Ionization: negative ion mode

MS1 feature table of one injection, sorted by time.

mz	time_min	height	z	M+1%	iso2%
630.606	17.94	1.9e1	-	-	-
299.826	17.94	1.9e1	-	-	-
812.508	17.94	1.7e1	-	-	-
354.768	17.94	1.7e1	-	-	-
641.629	17.94	1.7e1	-	-	-
103.921	17.95	3.4e1	-	-	-
451.739	17.95	2.9e1	-	-	-
706.613	17.95	2.6e1	-	-	-
335.796	17.95	2.2e1	-	-	-
171.873	17.95	1.9e1	-	-	-
606.664	17.95	1.6e1	-	-	-
870.489	17.95	1.4e1	-	-	-
642.625	17.96	3.1e1	-	-	-
129.882	17.96	2.7e1	-	-	-
182.894	17.96	2.6e1	-	-	-
461.774	17.96	2.3e1	-	-	-
655.653	17.96	2.2e1	-	-	-
538.721	17.96	2.0e1	-	-	-
346.785	17.96	2.0e1	-	-	-
725.560	17.96	1.4e1	-	-	-
102.913	17.96	9.0e0	-	-	-
687.629	17.97	4.3e1	-	-	-
531.688	17.97	3.3e1	-	-	-
137.902	17.97	1.5e1	-	-	-
774.579	17.97	1.3e1	-	-	-
619.643	17.97	1.1e1	-	-	-
480.711	17.98	3.5e1	-	-	-
508.719	17.98	2.7e1	-	-	-
775.561	17.98	2.0e1	-	-	-
115.922	17.98	1.2e1	-	-	-
658.636	17.99	3.9e1	-	-	-
572.695	17.99	3.8e1	-	-	-
408.779	17.99	3.5e1	-	-	-
788.567	17.99	3.2e1	-	-	-
318.798	17.99	2.2e1	-	-	-
564.698	17.99	2.2e1	-	-	-
215.867	17.99	1.6e1	-	-	-
510.710	17.99	1.6e1	-	-	-
118.942	17.99	1.1e1	-	-	-
364.798	18.00	3.5e1	-	-	-
496.713	18.00	3.4e1	-	-	-
626.645	18.00	2.8e1	-	-	-
290.801	18.00	2.6e1	-	-	-
494.712	18.00	1.7e1	-	-	-
847.514	18.00	1.5e1	-	-	-
701.638	18.00	1.4e1	-	-	-
552.714	18.00	1.4e1	-	-	-
532.694	18.00	1.3e1	-	-	-
537.715	18.01	3.8e1	-	-	-
755.561	18.01	2.6e1	-	-	-
190.874	18.01	2.2e1	-	-	-
422.791	18.01	1.9e1	-	-	-
130.890	18.01	1.8e1	-	-	-
593.652	18.01	1.3e1	-	-	-
105.937	18.01	1.1e1	-	-	-
421.797	18.02	2.7e1	-	-	-
571.703	18.02	2.2e1	-	-	-
486.692	18.02	2.2e1	-	-	-
641.650	18.02	1.7e1	-	-	-
568.713	18.03	3.3e1	-	-	-
609.647	18.03	2.8e1	-	-	-
219.872	18.03	2.1e1	-	-	-
380.780	18.03	1.5e1	-	-	-
297.833	18.04	3.5e1	-	-	-
751.575	18.04	1.7e1	-	-	-
478.713	18.04	1.7e1	-	-	-
451.712	18.04	1.4e1	-	-	-
582.709	18.05	2.3e1	-	-	-
655.636	18.05	2.1e1	-	-	-
103.952	18.05	8.4e0	-	-	-
363.793	18.05	2.0e1	-	-	-
252.832	18.05	1.6e1	-	-	-
230.871	18.05	1.1e1	-	-	-
186.874	18.06	1.9e1	-	-	-
493.712	18.06	1.7e1	-	-	-
101.945	18.06	1.6e1	-	-	-
497.707	18.06	1.5e1	-	-	-
134.985	18.06	9.1e0	-	-	-
379.780	18.07	3.4e1	-	-	-
492.727	18.07	2.1e1	-	-	-
435.730	18.08	2.4e1	-	-	-
467.772	18.08	2.1e1	-	-	-
324.758	18.08	1.5e1	-	-	-
376.789	18.08	1.5e1	-	-	-
755.587	18.10	1.6e1	-	-	-
188.892	18.10	8.5e0	-	-	-
948.448	18.10	8.1e0	-	-	-
849.489	18.10	7.1e0	-	-	-
297.823	18.10	2.2e1	-	-	-
724.608	18.10	1.5e1	-	-	-
543.689	18.10	1.1e1	-	-	-
364.804	18.11	2.6e1	-	-	-
134.872	18.11	8.4e0	-	-	-
118.942	18.11	7.1e0	-	-	-
716.627	18.12	2.7e1	-	-	-
496.713	18.12	2.5e1	-	-	-
105.932	18.12	8.1e0	-	-	-
116.929	18.13	2.1e1	-	-	-
470.781	18.13	1.5e1	-	-	-
526.697	18.13	1.2e1	-	-	-
128.931	18.13	7.1e0	-	-	-
152.895	18.14	3.3e1	-	-	-
332.795	18.14	1.9e1	-	-	-
183.015	18.14	1.8e1	-	-	-
129.885	18.14	1.4e1	-	-	-
728.619	18.14	1.0e1	-	-	-
379.793	18.15	2.2e1	-	-	-
669.620	18.15	1.1e1	-	-	-
562.689	18.16	1.3e1	-	-	-
331.802	18.16	1.3e1	-	-	-
162.894	18.16	1.2e1	-	-	-
944.408	18.16	4.1e0	-	-	-
347.794	18.17	1.3e1	-	-	-
681.614	18.17	1.2e1	-	-	-
171.877	18.17	1.0e1	-	-	-
162.984	18.17	9.8e0	-	-	-
701.633	18.17	9.1e0	-	-	-
317.816	18.17	4.1e0	-	-	-
498.770	18.18	1.1e1	-	-	-
105.937	18.19	1.4e1	-	-	-
101.943	18.19	1.1e1	-	-	-
704.624	18.19	5.1e0	-	-	-
185.873	18.19	4.1e0	-	-	-
364.806	18.20	2.5e1	-	-	-
145.931	18.21	3.2e1	-	-	-
134.987	18.21	1.0e1	-	-	-
129.892	18.21	8.1e0	-	-	-
568.705	18.22	1.5e1	-	-	-
146.890	18.22	8.5e0	-	-	-
576.673	18.23	1.4e1	-	-	-
134.868	18.23	9.1e0	-	-	-
350.863	18.23	7.1e0	-	-	-
570.706	18.24	2.6e1	-	-	-
103.919	18.24	1.8e1	-	-	-
206.976	18.24	1.3e1	-	-	-
101.940	18.24	9.5e0	-	-	-
416.802	18.24	7.3e0	-	-	-
191.927	18.24	6.1e0	-	-	-
135.912	18.24	5.1e0	-	-	-
336.857	18.25	3.1e1	-	-	-
364.797	18.25	1.8e1	-	-	-
492.712	18.25	1.3e1	-	-	-
186.882	18.25	1.0e1	-	-	-
613.657	18.25	9.1e0	-	-	-
472.705	18.25	3.0e0	-	-	-
290.796	18.26	1.1e1	-	-	-
171.872	18.26	1.0e1	-	-	-
145.929	18.27	2.5e1	-	-	-
145.875	18.27	1.0e1	-	-	-
216.878	18.27	8.8e0	-	-	-
150.910	18.27	7.5e0	-	-	-
506.727	18.27	3.0e0	-	-	-
156.899	18.28	9.2e0	-	-	-
346.774	18.29	4.1e0	-	-	-
206.917	18.31	6.1e0	-	-	-
334.791	18.32	2.4e1	-	-	-
352.854	18.33	2.5e1	-	-	-
160.894	18.33	1.1e1	-	-	-
165.901	18.33	3.0e0	-	-	-
117.934	18.35	1.1e1	-	-	-
435.714	18.35	5.3e0	-	-	-
162.982	18.36	1.2e1	-	-	-
105.936	18.36	1.1e1	-	-	-
658.708	18.36	8.1e0	-	-	-
118.941	18.36	3.7e0	-	-	-
163.939	18.36	3.0e0	-	-	-
132.873	18.37	6.6e0	-	-	-
114.951	18.38	4.1e0	-	-	-
128.922	18.38	3.0e0	-	-	-
262.856	18.38	2.7e1	-	-	-
183.014	18.39	1.8e1	-	-	-
152.900	18.39	1.8e1	-	-	-
164.890	18.39	5.7e0	-	-	-
178.973	18.40	7.1e0	-	-	-
613.699	18.40	4.1e0	-	-	-
118.991	18.41	6.0e0	-	-	-
172.857	18.41	4.1e0	-	-	-
584.660	18.41	3.0e0	-	-	-
150.917	18.42	1.1e1	-	-	-
671.652	18.42	7.2e0	-	-	-
520.692	18.42	4.1e0	-	-	-
442.713	18.42	4.1e0	-	-	-
720.601	18.42	3.0e0	-	-	-
325.733	18.42	3.0e0	-	-	-
174.881	18.43	2.2e1	-	-	-
171.871	18.43	7.1e0	-	-	-
429.799	18.43	5.1e0	-	-	-
639.633	18.43	5.1e0	-	-	-
206.849	18.43	3.0e0	-	-	-
134.982	18.43	8.1e0	-	-	-
440.840	18.43	4.3e0	-	-	-
245.874	18.43	4.1e0	-	-	-
156.900	18.44	6.3e0	-	-	-
492.713	18.44	4.1e0	-	-	-
104.924	18.44	3.1e0	-	-	-
478.708	18.44	3.0e0	-	-	-
159.893	18.45	1.1e1	-	-	-
235.924	18.45	5.1e0	-	-	-
328.833	18.45	4.1e0	-	-	-
468.769	18.45	4.1e0	-	-	-
178.917	18.45	2.0e0	-	-	-
263.866	18.46	3.3e1	-	-	-
117.943	18.46	4.8e0	-	-	-
118.949	18.46	4.7e0	-	-	-
594.643	18.46	2.0e0	-	-	-
173.872	18.47	4.1e1	-	-	-
262.865	18.47	3.1e1	-	-	-
162.892	18.47	1.9e1	-	-	-
183.014	18.47	1.7e1	-	-	-
606.585	18.47	2.0e0	-	-	-
152.896	18.48	2.0e1	-	-	-
334.865	18.48	5.1e0	-	-	-
349.798	18.48	3.0e0	-	-	-
462.782	18.48	3.0e0	-	-	-
392.782	18.48	2.7e0	-	-	-
846.478	18.48	2.0e0	-	-	-
116.925	18.49	1.7e1	-	-	-
103.921	18.49	1.4e1	-	-	-
138.907	18.49	6.1e0	-	-	-
525.717	18.49	9.8e0	-	-	-
150.913	18.49	7.7e0	-	-	-
129.938	18.49	3.0e0	-	-	-
529.730	18.49	3.0e0	-	-	-
640.602	18.49	2.0e0	-	-	-
156.892	18.50	8.1e0	-	-	-
100.954	18.51	6.1e0	-	-	-
158.940	18.51	3.0e0	-	-	-
145.884	18.52	7.1e0	-	-	-
605.659	18.52	7.1e0	-	-	-
136.909	18.52	5.1e0	-	-	-
469.791	18.53	1.3e1	-	-	-
159.897	18.53	1.0e1	-	-	-
101.930	18.53	4.1e0	-	-	-
217.863	18.54	2.3e1	-	-	-
685.618	18.54	4.1e0	-	-	-
103.917	18.54	1.6e1	-	-	-
162.987	18.54	1.0e1	-	-	-
105.934	18.54	5.1e0	-	-	-
177.865	18.54	3.0e0	-	-	-
603.721	18.54	2.0e0	-	-	-
190.872	18.55	7.2e0	-	-	-
187.849	18.55	4.1e0	-	-	-
143.903	18.55	4.1e0	-	-	-
134.866	18.56	7.1e0	-	-	-
129.882	18.58	7.1e0	-	-	-
466.720	18.58	2.0e0	-	-	-
190.927	18.59	3.7e1	-	-	-
145.932	18.59	1.9e1	-	-	-
174.879	18.59	1.7e1	-	-	-
313.814	18.59	3.0e0	-	-	-
217.861	18.59	2.7e1	-	-	-
188.931	18.59	4.1e0	-	-	-
130.928	18.59	3.0e0	-	-	-
596.682	18.59	2.0e0	-	-	-
172.882	18.60	7.4e0	-	-	-
525.719	18.61	5.1e0	-	-	-
458.774	18.62	5.1e0	-	-	-
687.646	18.62	4.1e0	-	-	-
178.978	18.63	1.3e1	-	-	-
150.916	18.63	1.1e1	-	-	-
115.916	18.63	5.1e0	-	-	-
672.621	18.63	4.6e0	-	-	-
606.676	18.63	2.0e0	-	-	-
570.717	18.64	1.1e1	-	-	-
130.888	18.64	5.1e0	-	-	-
229.019	18.64	4.1e0	-	-	-
338.871	18.64	3.0e0	-	-	-
101.940	18.65	7.2e0	-	-	-
144.897	18.65	6.1e0	-	-	-
643.601	18.65	2.0e0	-	-	-
103.921	18.65	1.3e1	-	-	-
100.931	18.65	8.8e0	-	-	-
568.721	18.65	4.1e0	-	-	-
218.865	18.66	1.6e1	-	-	-
595.706	18.66	2.0e0	-	-	-
174.876	18.67	1.4e1	-	-	-
118.992	18.67	1.1e1	-	-	-
116.929	18.67	9.1e0	-	-	-
162.982	18.68	1.4e1	-	-	-
615.701	18.68	7.1e0	-	-	-
383.812	18.68	2.0e0	-	-	-
308.845	18.69	4.1e0	-	-	-
553.740	18.69	2.0e0	-	-	-
433.810	18.69	2.0e0	-	-	-
655.652	18.70	3.0e0	-	-	-
334.785	18.70	8.1e0	-	-	-
190.869	18.70	6.1e0	-	-	-
128.930	18.71	5.1e0	-	-	-
300.880	18.71	4.2e0	-	-	-
180.898	18.72	9.6e0	-	-	-
188.927	18.72	3.9e0	-	-	-
100.954	18.73	5.1e0	-	-	-
104.927	18.73	5.1e0	-	-	-
340.824	18.73	4.1e0	-	-	-
590.690	18.73	3.0e0	-	-	-
640.632	18.73	3.0e0	-	-	-
165.909	18.74	5.1e0	-	-	-
229.014	18.75	5.1e0	-	-	-
699.648	18.75	2.0e0	-	-	-
425.800	18.75	2.0e0	-	-	-
498.762	18.76	3.0e0	-	-	-
190.927	18.76	3.0e1	-	-	-
453.797	18.76	7.1e0	-	-	-
147.896	18.76	3.0e0	-	-	-
129.879	18.77	9.1e0	-	-	-
117.931	18.77	5.8e0	-	-	-
262.855	18.78	1.7e1	-	-	-
206.976	18.78	1.4e1	-	-	-
333.780	18.78	3.0e0	-	-	-
159.891	18.80	1.1e1	-	-	-
128.929	18.81	5.1e0	-	-	-
284.764	18.81	2.0e0	-	-	-
163.936	18.81	2.0e0	-	-	-
161.896	18.81	8.8e0	-	-	-
134.865	18.81	4.1e0	-	-	-
162.892	18.82	1.7e1	-	-	-
424.804	18.82	4.8e0	-	-	-
134.991	18.84	1.2e1	-	-	-
115.918	18.84	4.1e0	-	-	-
158.899	18.85	7.1e0	-	-	-
153.910	18.85	2.0e0	-	-	-
206.971	18.86	2.2e1	-	-	-
217.861	18.86	1.9e1	-	-	-
134.987	18.86	1.4e1	-	-	-
206.922	18.86	4.4e0	-	-	-
230.875	18.86	4.1e0	-	-	-
183.014	18.87	1.9e1	-	-	-
101.944	18.87	5.1e0	-	-	-
567.704	18.87	2.0e0	-	-	-
482.789	18.87	2.0e0	-	-	-
263.860	18.87	1.7e1	-	-	-
118.948	18.87	3.0e0	-	-	-
129.875	18.89	5.1e0	-	-	-
190.925	18.90	2.5e1	-	-	-
162.985	18.90	1.3e1	-	-	-
162.897	18.92	1.8e1	-	-	-
206.975	18.92	1.8e1	-	-	-
118.991	18.92	1.1e1	-	-	-
146.899	18.92	9.1e0	-	-	-
164.894	18.92	7.1e0	-	-	-
207.927	18.92	4.1e0	-	-	-
173.872	18.93	2.2e1	-	-	-
116.926	18.93	1.2e1	-	-	-
334.790	18.93	5.1e0	-	-	-
465.792	18.93	3.0e0	-	-	-
178.979	18.94	8.8e0	-	-	-
217.867	18.97	1.3e1	-	-	-
190.930	18.98	2.8e1	-	-	-
100.934	18.98	5.1e0	-	-	-
103.949	18.98	5.1e0	-	-	-
128.930	18.98	4.1e0	-	-	-
296.833	18.98	2.0e0	-	-	-
178.976	18.99	8.1e0	-	-	-
132.872	18.99	2.0e0	-	-	-
105.936	19.02	9.0e0	-	-	-
128.930	19.02	4.1e0	-	-	-
146.938	19.03	2.4e1	-	-	-
150.916	19.03	4.1e0	-	-	-
234.922	19.03	2.0e0	-	-	-
159.894	19.04	8.1e0	-	-	-
190.882	19.04	6.1e0	-	-	-
143.905	19.04	4.1e0	-	-	-
214.826	19.04	3.0e0	-	-	-
587.683	19.04	2.0e0	-	-	-
295.829	19.04	2.0e0	-	-	-
162.984	19.06	1.5e1	-	-	-
162.894	19.06	1.3e1	-	-	-
206.917	19.07	4.1e0	-	-	-
116.926	19.08	1.2e1	-	-	-
102.950	19.09	4.0e1	-	-	-
146.942	19.09	2.6e1	-	-	-
540.748	19.09	2.0e0	-	-	-
135.904	19.10	4.1e0	-	-	-
140.895	19.10	3.0e0	-	-	-
217.854	19.11	1.9e1	-	-	-
103.920	19.11	1.4e1	-	-	-
115.919	19.11	4.1e0	-	-	-
173.867	19.12	2.3e1	-	-	-
116.931	19.13	1.7e1	-	-	-
160.898	19.13	1.1e1	-	-	-
115.928	19.13	2.0e0	-	-	-
162.980	19.14	1.4e1	-	-	-
217.863	19.14	1.3e1	-	-	-
671.640	19.14	3.0e0	-	-	-
366.748	19.14	2.0e0	-	-	-
118.993	19.14	1.4e1	-	-	-
112.985	19.14	2.0e0	-	-	-
771.647	19.16	2.0e0	-	-	-
263.868	19.17	1.4e1	-	-	-
582.711	19.17	3.0e0	-	-	-
164.895	19.19	1.1e1	-	-	-
129.883	19.19	6.1e0	-	-	-
173.871	19.20	2.0e1	-	-	-
162.894	19.20	1.1e1	-	-	-
161.899	19.20	8.2e0	-	-	-
100.961	19.20	2.7e0	-	-	-
300.859	19.21	4.1e0	-	-	-
148.898	19.21	3.0e0	-	-	-
440.840	19.21	3.0e0	-	-	-
145.935	19.22	9.1e0	-	-	-
